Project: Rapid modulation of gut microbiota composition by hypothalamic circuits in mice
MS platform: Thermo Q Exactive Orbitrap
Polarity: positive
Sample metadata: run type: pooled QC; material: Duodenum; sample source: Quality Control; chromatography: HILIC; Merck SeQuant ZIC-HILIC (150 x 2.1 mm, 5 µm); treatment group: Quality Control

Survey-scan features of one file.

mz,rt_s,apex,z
79.990,6,2.7e5,-
95.058,9,8.2e4,-
105.042,16,1.1e6,1
64.016,16,9.0e5,-
83.040,16,1.9e5,-
62.060,16,1.4e5,-
121.974,16,9.2e4,-
82.053,16,6.9e4,-
95.057,16,6.3e4,-
105.042,23,9.2e5,1
61.040,26,1.8e5,-
146.980,29,1.3e6,-
84.081,29,1.2e6,-
108.068,29,6.1e5,-
88.076,29,4.7e5,-
96.057,29,5.6e4,-
744.552,29,4.1e4,-
72.081,32,3.3e5,-
82.053,32,7.5e4,-
88.039,39,9.5e5,-
95.063,39,4.8e4,-
108.057,39,4.0e4,-
108.068,42,5.8e5,-
60.081,42,1.7e5,-
123.100,42,4.0e4,-
309.242,52,1.2e6,-
353.268,55,1.4e6,-
369.351,55,1.4e6,1
372.310,55,1.1e6,-
351.253,55,8.2e5,-
388.305,55,5.0e5,-
295.226,55,3.1e5,-
279.232,55,3.0e5,-
312.289,55,2.1e5,-
200.164,55,1.5e5,-
377.320,55,1.4e5,-
348.310,55,4.3e4,-
267.122,59,1.5e6,-
121.065,59,1.3e6,-
324.289,59,1.1e6,-
207.159,59,1.1e6,-
171.149,59,1.1e6,-
224.186,59,9.8e5,-
279.093,59,9.5e5,-
99.080,59,6.8e5,-
180.102,59,5.9e5,-
139.112,59,5.9e5,-
83.058,59,4.1e5,-
339.253,59,4.0e5,-
212.128,59,3.7e5,-
179.064,59,3.6e5,-
251.185,59,3.1e5,-
118.065,59,2.8e5,-
210.112,59,2.8e5,-
357.263,59,2.7e5,-
335.221,59,2.6e5,-
321.242,59,2.6e5,-
123.080,59,2.1e5,-
344.242,59,2.1e5,-
83.081,59,1.9e5,-
170.117,59,1.8e5,-
143.107,59,1.7e5,-
309.206,59,1.5e5,-
223.169,59,1.3e5,-
408.310,59,1.2e5,-
284.186,59,1.1e5,-
354.336,59,9.5e4,-
175.132,59,9.3e4,-
83.050,59,9.2e4,-
440.337,59,6.5e4,-
84.081,62,1.7e6,-
261.126,62,1.1e6,-
84.057,62,1.0e6,-
60.045,62,9.5e5,-
427.324,62,9.3e5,-
256.175,62,7.4e5,-
342.238,62,6.2e5,-
239.149,62,4.9e5,-
300.201,62,4.6e5,-
291.170,62,4.4e5,-
83.040,62,3.8e5,-
61.040,62,3.4e5,-
391.284,62,2.5e5,-
130.050,62,2.5e5,-
388.253,62,2.3e5,-
358.233,62,2.3e5,-
110.020,62,2.2e5,-
285.217,62,2.1e5,-
83.065,62,2.1e5,-
520.330,62,1.9e5,-
277.154,62,1.6e5,-
208.133,62,1.5e5,-
259.165,62,1.5e5,-
186.149,62,1.1e5,-
83.053,62,6.6e4,-
102.066,62,5.3e4,-
106.065,62,4.9e4,-
542.354,65,8.7e5,-
210.149,65,8.3e5,-
181.133,65,1.7e5,-
215.139,69,1.4e6,-
201.123,69,1.3e6,-
144.102,69,3.4e5,-
136.112,69,2.1e5,-
300.191,69,1.0e5,-
216.196,69,1.0e5,-
192.105,69,6.2e4,-
217.118,72,5.0e5,-
114.091,72,3.2e5,-
533.325,75,1.2e6,-
88.039,75,8.2e5,-
71.060,75,2.8e5,-
174.128,75,2.3e5,-
303.169,75,2.1e5,-
373.258,75,2.0e5,-
123.085,75,2.0e5,-
371.242,75,1.8e5,-
130.061,75,1.1e5,-
150.091,75,7.1e4,-
108.081,75,5.1e4,-
210.112,79,1.0e6,-
180.102,79,3.6e5,-
228.159,79,2.7e5,-
305.186,79,2.4e5,-
158.096,79,2.2e5,-
212.164,79,1.6e5,-
353.231,79,1.5e5,-
406.279,79,1.3e5,-
389.254,79,1.1e5,-
196.097,79,1.0e5,-
242.138,82,1.0e6,-
245.095,82,8.3e5,-
256.154,82,3.3e5,-
174.112,82,2.9e5,-
243.134,82,1.9e5,-
339.252,82,1.7e5,-
79.990,82,1.7e5,-
83.041,82,1.5e5,-
268.154,82,1.4e5,-
228.123,82,8.1e4,-
212.149,85,1.8e6,-
130.159,85,1.7e6,-
116.071,85,1.2e6,-
563.264,85,8.8e5,-
346.179,85,6.0e5,-
151.096,85,5.4e5,-
258.170,85,4.9e5,-
168.123,85,4.0e5,-
64.016,85,3.3e5,-
214.107,85,3.1e5,-
186.112,85,2.6e5,-
84.044,85,1.4e5,-
96.057,85,6.4e4,-
106.052,85,6.3e4,-
149.074,89,1.6e6,-
239.148,89,1.5e6,-
356.254,89,1.3e6,-
160.097,89,1.3e6,-
424.305,89,1.3e6,1
372.248,89,1.3e6,-
376.189,89,9.6e5,-
360.194,89,8.3e5,-
273.180,89,8.0e5,-
300.201,89,7.8e5,-
231.134,89,6.1e5,-
176.037,89,4.8e5,-
146.081,89,4.4e5,-
392.217,89,3.6e5,-
212.128,89,3.5e5,-
455.322,89,3.5e5,-
158.081,89,3.0e5,-
483.350,89,2.9e5,-
144.065,89,1.8e5,-
274.164,89,1.6e5,-
164.037,89,1.2e5,-
126.091,89,1.2e5,-
101.071,89,1.1e5,-
121.101,89,1.0e5,-
142.086,89,9.6e4,-
378.150,89,8.8e4,-
152.070,89,8.3e4,-
128.070,89,7.2e4,-
304.175,89,6.7e4,-
344.261,92,1.6e6,-
119.060,92,1.6e6,-
79.041,92,1.4e6,-
164.082,92,1.2e6,-
328.222,92,9.3e5,1
372.292,92,7.8e5,-
80.049,92,7.0e5,-
344.227,92,6.4e5,-
115.050,92,5.0e5,-
441.307,92,3.8e5,-
204.123,92,1.6e5,-
314.207,95,1.2e6,-
217.118,95,5.2e5,-
358.233,95,4.7e5,1
443.286,95,4.6e5,-
401.238,95,4.3e5,-
260.168,95,1.1e5,-
